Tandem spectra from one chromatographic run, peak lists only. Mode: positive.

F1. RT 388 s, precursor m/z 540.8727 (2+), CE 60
540.873	999
1058.758	82
114.092	40
91.461	15
135.217	15
1059.754	15
701.492	7
588.412	7
228.160	6
362.244	5
96.081	5

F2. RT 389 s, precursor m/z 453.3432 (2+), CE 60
114.091	999
96.081	234
69.070	153
79.054	107
228.160	84
548.418	81
547.433	60
435.334	59
661.502	55
209.165	53
113.107	48
434.349	42
660.517	38
341.243	34
227.175	34
245.186	24
97.065	24
322.249	23
132.102	21

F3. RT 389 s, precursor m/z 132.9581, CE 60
105.003	999
86.993	513
119.019	253
123.014	232
68.982	152
56.942	118
72.937	95
90.948	72
91.024	46
105.070	41
59.930	41
104.963	40
122.974	27
118.967	25
109.035	22
101.008	21

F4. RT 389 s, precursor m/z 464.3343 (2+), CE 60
464.335	999
114.091	361
96.081	148
69.070	89
79.054	53
113.107	24
209.165	21
228.160	20
832.587	18
606.420	15
116.083	15
227.176	13
905.679	11
132.102	11
97.065	10
408.286	10
81.057	9
571.383	7

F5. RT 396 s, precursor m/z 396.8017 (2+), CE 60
114.091	999
96.081	213
69.070	145
79.054	100
209.165	80
113.107	75
228.160	34
226.191	28
322.249	27
97.065	24
435.333	22
227.175	21
115.095	21
566.428	21

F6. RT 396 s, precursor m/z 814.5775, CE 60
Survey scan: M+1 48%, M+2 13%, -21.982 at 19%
814.580	999
796.565	10

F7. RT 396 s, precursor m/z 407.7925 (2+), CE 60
114.091	999
407.792	208
398.787	188
96.081	169
69.070	154
342.246	149
79.054	115
701.494	102
588.411	69
399.286	54
209.165	52
587.426	43
351.252	41
113.107	40
285.703	39
342.743	35
350.758	33
97.065	32
474.342	25
475.326	24
294.217	23
228.160	22
700.510	20
571.385	20

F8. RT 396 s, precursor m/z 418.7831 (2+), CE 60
418.784	999
814.578	286
815.582	58
114.091	31
104.695	15
796.568	12
90.510	12
96.081	10

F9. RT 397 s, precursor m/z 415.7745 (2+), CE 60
415.775	999
96.081	168
69.070	90
114.091	76
79.054	40
237.144	36
228.138	33
188.060	30
293.686	27
265.122	26
283.133	24
170.049	23
113.107	22
189.607	20
406.770	20
360.195	20
209.165	18
350.229	16
236.653	15
378.207	15
103.943	14
180.602	14
377.222	13
275.675	13
264.138	12
168.033	11
284.681	11
219.133	10
282.148	9
214.633	9
272.662	8
208.180	8
68.049	8
166.159	8
266.670	7
142.070	7

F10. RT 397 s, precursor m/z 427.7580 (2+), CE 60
114.091	999
418.754	765
96.081	588
427.759	477
69.070	372
362.212	350
79.054	191
419.255	149
305.670	125
113.107	105
209.165	104
288.105	83
249.127	77
67.054	77
271.078	70
289.089	62
112.076	56
384.163	53
362.713	52
84.081	46
95.049	45
307.100	40
115.095	39
94.065	38
322.250	34
86.097	31
97.065	31
70.065	29
402.176	29
401.190	28
383.180	28
610.329	27
497.248	25
150.026	25
207.149	25
270.095	24

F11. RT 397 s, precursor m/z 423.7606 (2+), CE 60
423.762	999
114.091	828
414.756	766
96.081	538
69.070	356
358.214	342
79.054	200
301.672	200
245.130	185
415.258	129
113.107	112
280.111	109
209.165	95
213.032	82
299.105	80
376.168	77
281.095	74
185.038	73
186.021	60
298.123	49
358.715	49
394.179	44
156.011	41
322.249	34
253.065	33
168.011	30
375.187	29
393.195	29
489.252	29
278.096	29
184.006	29
97.065	29
165.011	28
199.053	28
203.049	28
68.050	28

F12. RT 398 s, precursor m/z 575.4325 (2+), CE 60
114.091	999
96.081	237
228.160	155
209.165	130
113.107	84
678.528	72
791.612	71
341.243	71
227.176	62
322.249	54
565.447	50
226.192	37
245.186	36
904.695	34
679.516	34
453.344	33
792.602	29
97.065	29
340.260	28
566.430	27
132.102	25
454.327	25
358.270	23
452.361	23
905.684	22
435.335	21

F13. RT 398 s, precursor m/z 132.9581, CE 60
105.003	999
86.993	529
119.019	270
123.014	225
68.982	156
56.942	139
72.937	93
90.948	84
104.963	67
59.930	48
91.024	47
105.070	41
118.968	34
122.974	25
109.035	24

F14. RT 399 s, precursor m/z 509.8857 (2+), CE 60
114.091	999
96.081	250
228.160	118
79.054	100
547.435	75
209.165	75
548.418	64
113.107	64
660.519	61
661.505	58
341.244	50
227.176	45
773.604	43
434.350	42
435.333	41
97.065	29
774.589	29
245.186	27
322.249	27
226.192	21
132.102	20

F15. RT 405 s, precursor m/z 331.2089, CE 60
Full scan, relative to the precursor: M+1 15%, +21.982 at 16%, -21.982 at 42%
331.210	999
258.876	10
91.054	9
67.054	9
59.049	7

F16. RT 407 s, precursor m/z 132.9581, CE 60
105.003	999
86.993	533
119.019	250
123.014	221
68.982	153
56.942	152
72.937	110
90.948	93
104.964	67
59.930	47
91.024	40
118.967	34
105.070	32
122.974	32
101.009	25
55.935	23
109.035	21

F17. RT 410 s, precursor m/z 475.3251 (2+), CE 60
475.326	999
927.662	150
928.665	29
114.091	17
909.654	16
118.830	7
103.075	6

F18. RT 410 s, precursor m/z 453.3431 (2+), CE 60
114.091	999
96.081	235
69.070	136
209.165	100
79.054	98
113.107	85
228.159	51
226.191	39
322.249	35
227.175	29
435.333	27
97.065	26
341.243	24
565.443	24
566.428	21
548.417	20

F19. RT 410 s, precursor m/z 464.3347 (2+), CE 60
114.091	999
464.333	258
455.329	229
96.081	188
398.788	157
69.070	139
79.054	122
342.245	74
701.496	63
209.165	61
700.510	57
407.794	56
587.425	54
113.107	53
814.579	52
455.830	50
399.286	49
407.300	49
228.160	40
588.412	40
97.065	28
351.743	28
350.759	26
571.384	25
684.468	21
227.176	20
474.342	20

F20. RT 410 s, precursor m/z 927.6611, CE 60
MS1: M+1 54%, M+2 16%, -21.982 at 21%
927.663	999
103.068	34
103.076	29
909.653	9

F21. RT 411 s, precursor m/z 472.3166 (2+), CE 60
472.318	999
96.081	177
114.091	120
69.070	84
79.054	46
237.144	38
188.060	38
228.139	32
283.133	30
360.196	28
113.107	26
265.123	24
170.049	22
293.686	22
209.165	22
378.207	21
377.223	20
236.652	18
282.149	16
180.602	15
189.607	15
284.681	15
463.313	14
350.226	14
264.139	12
118.078	12
208.181	11
223.075	11
490.308	10
272.662	10
206.070	10
168.033	9
342.187	9
214.633	9
227.647	9
189.116	9

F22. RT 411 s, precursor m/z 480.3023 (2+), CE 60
480.304	999
114.091	825
471.298	788
96.081	536
414.756	347
69.070	251
79.054	181
358.214	141
245.130	123
113.107	122
301.673	111
471.800	110
280.112	100
209.165	89
376.168	75
299.106	75
281.094	75
186.021	70
185.037	70
213.033	66
415.257	58
298.123	54
393.193	44
91.461	44
394.180	44
156.011	43
97.065	39
278.096	33
165.011	32
377.154	32
115.095	30
322.250	30
375.183	29
301.179	28
95.049	27
183.022	26

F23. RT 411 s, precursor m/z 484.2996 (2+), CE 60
114.091	999
475.296	709
96.081	556
484.301	467
418.754	298
69.070	264
79.054	172
475.798	135
362.212	104
209.165	103
113.107	102
271.078	98
288.106	73
305.668	66
67.054	64
419.254	60
249.126	49
384.163	49
307.100	47
289.089	47
94.065	40
322.248	39
97.065	38
84.081	38
86.096	37
95.049	36
402.172	35
401.190	34
112.076	34
270.095	30
150.026	30
228.160	29
115.095	28
383.181	26
362.713	26
610.329	26

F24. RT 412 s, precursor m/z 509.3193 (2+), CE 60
475.326	999
475.828	196
927.661	160
928.665	31

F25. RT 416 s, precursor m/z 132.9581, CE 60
105.003	999
86.993	533
119.019	267
123.014	223
68.982	162
56.942	142
72.937	100
90.948	97
91.024	53
104.964	50
59.930	45
122.974	29
118.968	27
105.070	26
109.035	22
101.008	22

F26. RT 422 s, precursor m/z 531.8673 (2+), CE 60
531.868	999
1040.746	122
1041.749	27
1022.736	16
114.091	7
132.965	5

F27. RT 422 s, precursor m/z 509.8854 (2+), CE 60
114.092	999
96.081	261
209.165	137
79.054	103
113.107	92
228.160	78
322.249	48
226.191	44
341.244	43
227.176	41
565.443	39
678.528	38
500.881	31
435.333	30
548.418	28
97.065	26
452.360	24
566.430	24
115.095	21
339.276	20
679.517	20

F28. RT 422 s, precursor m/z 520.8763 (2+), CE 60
114.091	999
520.876	277
511.872	260
96.081	217
455.330	148
79.054	116
398.788	81
700.510	75
209.165	72
512.372	70
464.336	68
113.107	59
813.594	59
701.496	55
463.843	55
814.583	54
228.160	53
587.426	46
588.411	40
455.829	40
408.286	33
407.300	32
927.663	29
227.175	26
322.249	26
684.468	26
407.793	25
97.065	25
226.192	24
571.385	24
350.759	22
342.246	21
341.245	21

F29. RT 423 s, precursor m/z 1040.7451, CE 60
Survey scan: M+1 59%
1040.747	999
115.632	36
115.641	30
260.182	14
1022.742	11

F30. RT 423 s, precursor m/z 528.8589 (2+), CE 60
528.860	999
114.092	171
96.081	154
79.054	43
188.059	39
237.145	37
113.107	35
283.133	31
360.198	28
293.687	26
377.224	26
170.049	24
265.123	23
378.208	22
209.166	21
519.853	19
228.138	17
490.308	17
282.150	16
263.109	15
455.269	14
132.213	14
206.070	12
275.675	11
189.607	11
361.179	11
342.186	11
359.212	11
264.140	10
318.151	10
236.652	10
350.226	9
293.195	9
241.087	9
168.034	9
185.060	9

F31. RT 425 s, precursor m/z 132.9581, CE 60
105.003	999
86.993	519
119.019	280
123.014	219
68.982	161
56.942	118
90.948	82
72.937	79
91.024	51
104.964	47
59.930	40
118.968	33
101.008	27
122.974	25
105.070	25
109.035	23

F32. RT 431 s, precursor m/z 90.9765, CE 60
61.029	999
65.038	590
59.049	406
77.001	252

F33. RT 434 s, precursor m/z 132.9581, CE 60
105.003	999
86.993	531
119.019	280
123.014	212
68.982	184
56.942	126
72.937	100
90.948	93
104.964	52
91.024	50
59.930	47
118.967	47
105.070	29
122.974	27
101.008	25

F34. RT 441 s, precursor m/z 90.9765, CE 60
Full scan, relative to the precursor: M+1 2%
61.028	999
65.039	958
59.049	526
84.976	259

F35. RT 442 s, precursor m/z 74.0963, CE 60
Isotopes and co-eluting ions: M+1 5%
74.097	999
56.050	17

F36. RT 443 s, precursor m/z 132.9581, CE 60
105.003	999
86.993	565
119.019	264
123.014	221
68.982	196
56.942	133
72.937	94
105.070	75
90.948	74
104.964	56
91.024	52
59.930	51
118.968	32
122.974	25
101.008	24
109.035	23

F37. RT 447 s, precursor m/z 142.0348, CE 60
105.003	999
56.942	963
113.964	646
72.937	645
100.024	623
86.993	579
128.019	478
64.927	377
90.948	357
131.974	343
118.035	266
123.014	222
68.982	197
114.964	142
119.019	135
118.968	109
55.935	98
82.014	94
136.954	86
59.930	76
74.953	69
104.964	44
142.035	39
100.895	36
118.943	33
108.959	33
97.028	32
82.037	31
96.081	28
60.081	26
71.088	25
60.946	24
55.054	24

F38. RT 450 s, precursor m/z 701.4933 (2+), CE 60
701.494	999
1379.999	73
814.579	56
588.409	51
1381.002	24
175.371	16
815.579	12
796.560	10
175.434	7
589.414	6
683.486	5

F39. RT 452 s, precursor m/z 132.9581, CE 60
105.003	999
86.993	543
119.019	292
123.014	215
68.982	171
56.942	135
72.937	88
90.948	85
104.963	55
91.024	50
59.930	36
122.974	35
118.967	31
105.070	27
101.008	24
109.035	23
77.008	21

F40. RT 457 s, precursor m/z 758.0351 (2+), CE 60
758.036	999
1493.081	69
701.493	53
814.578	46
927.665	42
588.410	34
1494.082	29
189.506	16
815.590	9
928.664	9
702.501	7
796.563	7
189.569	6
909.651	5
683.483	5

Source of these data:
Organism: Cormus domestica
MS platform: Thermo Q Exactive Orbitrap
Study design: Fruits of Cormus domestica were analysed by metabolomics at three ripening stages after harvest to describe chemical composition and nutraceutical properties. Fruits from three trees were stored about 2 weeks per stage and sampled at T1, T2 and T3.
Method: positive mode, data-dependent top5 MS2
Time: T3 (ripening stage 3)
Extract: ethanol:water 4:1
Material: fruit
This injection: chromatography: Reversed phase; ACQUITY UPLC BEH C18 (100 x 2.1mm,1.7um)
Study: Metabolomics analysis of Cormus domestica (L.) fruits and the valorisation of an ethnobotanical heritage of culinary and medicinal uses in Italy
